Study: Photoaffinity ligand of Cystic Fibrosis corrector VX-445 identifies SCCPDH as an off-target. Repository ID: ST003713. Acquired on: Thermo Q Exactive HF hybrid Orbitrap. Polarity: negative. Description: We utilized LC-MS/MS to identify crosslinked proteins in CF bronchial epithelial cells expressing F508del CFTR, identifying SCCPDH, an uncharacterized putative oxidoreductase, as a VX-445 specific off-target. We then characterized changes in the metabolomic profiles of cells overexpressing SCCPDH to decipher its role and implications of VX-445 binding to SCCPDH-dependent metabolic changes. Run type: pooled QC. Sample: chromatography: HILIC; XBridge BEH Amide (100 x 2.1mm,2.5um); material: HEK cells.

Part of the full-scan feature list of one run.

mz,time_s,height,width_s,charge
178.949,669,9.3e4,2,-
112.985,670,1.9e5,5,-
112.985,671,2.0e5,7,-
146.938,671,6.0e4,2,-
362.852,671,2.3e4,15,-
174.958,671,4.6e4,2,-
378.868,671,3.1e4,18,-
174.960,671,2.3e4,1,-
78.959,672,1.9e5,3,-
146.961,672,2.2e5,6,-
132.867,672,2.1e5,4,-
158.978,673,5.6e4,3,-
90.010,673,5.1e4,6,-
146.938,674,6.2e4,6,-
89.024,674,9.4e4,13,-
278.899,675,2.8e4,46,-
78.959,678,1.9e5,7,-
158.978,678,6.1e4,2,-
107.025,678,4.7e4,14,1
248.910,679,3.7e4,78,-
146.961,679,1.3e5,4,-
146.938,679,6.4e4,1,-
158.978,680,5.7e4,1,-
190.928,681,9.5e4,9,-
146.965,681,2.1e4,5,-
146.938,681,6.1e4,2,-
78.959,682,1.9e5,5,-
158.978,682,5.5e4,10,-
146.961,682,1.2e5,2,-
604.071,683,1.0e5,6,1
132.867,683,2.3e5,2,-
89.024,683,9.1e4,2,-
146.938,683,5.8e4,2,-
579.028,684,1.2e5,8,-
146.961,685,1.2e5,2,-
175.959,685,4.3e4,25,-
580.032,685,2.1e4,8,-
89.024,685,9.3e4,3,-
146.938,685,6.5e4,3,-
146.961,687,1.2e5,3,-
78.959,688,1.9e5,8,-
112.985,689,2.1e5,4,-
89.024,689,9.5e4,4,-
78.959,689,1.8e5,2,-
190.928,689,8.9e4,5,-
146.938,689,6.7e4,3,-
146.961,691,9.6e4,3,-
90.010,691,5.4e4,4,-
146.965,691,2.7e4,5,-
146.938,691,6.3e4,1,-
158.978,691,4.7e4,4,-
216.928,691,2.1e4,19,-
112.985,693,2.2e5,5,-
146.938,693,6.2e4,2,-
104.025,693,4.0e4,80,-
190.928,694,9.7e4,7,-
146.961,694,9.4e4,3,-
89.024,694,9.3e4,4,-
106.041,694,5.8e4,12,-
107.025,694,4.8e4,4,-
78.959,694,1.8e5,8,-
146.965,695,2.8e4,4,-
146.938,695,6.3e4,4,-
96.960,696,2.7e4,70,-
146.961,696,8.6e4,4,-
90.010,696,4.8e4,4,-
89.024,697,9.7e4,2,-
107.025,697,4.5e4,3,1
78.959,699,1.7e5,1,-
190.928,699,9.5e4,4,-
146.938,699,6.5e4,2,-
158.978,699,4.4e4,1,-
89.024,700,9.1e4,3,1
146.965,700,2.8e4,4,-
146.938,700,6.6e4,1,-
78.959,702,1.8e5,6,-
107.025,703,4.6e4,4,-
146.965,703,3.1e4,8,-
146.938,704,6.5e4,2,-
109.040,704,3.7e4,51,-
216.928,704,2.9e4,15,-
90.010,705,4.6e4,2,-
95.025,707,3.3e4,83,-
112.985,707,2.2e5,2,-
146.938,708,6.6e4,2,-
158.978,708,4.9e4,26,-
90.010,709,4.9e4,7,-
107.025,709,4.8e4,14,-
89.024,709,9.7e4,5,-
90.010,710,4.8e4,3,-
146.965,713,3.5e4,8,-
78.959,713,1.8e5,12,-
89.024,713,8.9e4,6,-
104.025,716,4.0e4,14,-
90.010,716,4.7e4,3,-
190.928,717,1.0e5,18,1
89.024,719,9.3e4,3,-
91.030,719,3.0e4,111,-
78.959,720,1.7e5,3,-
176.935,720,2.2e4,157,-
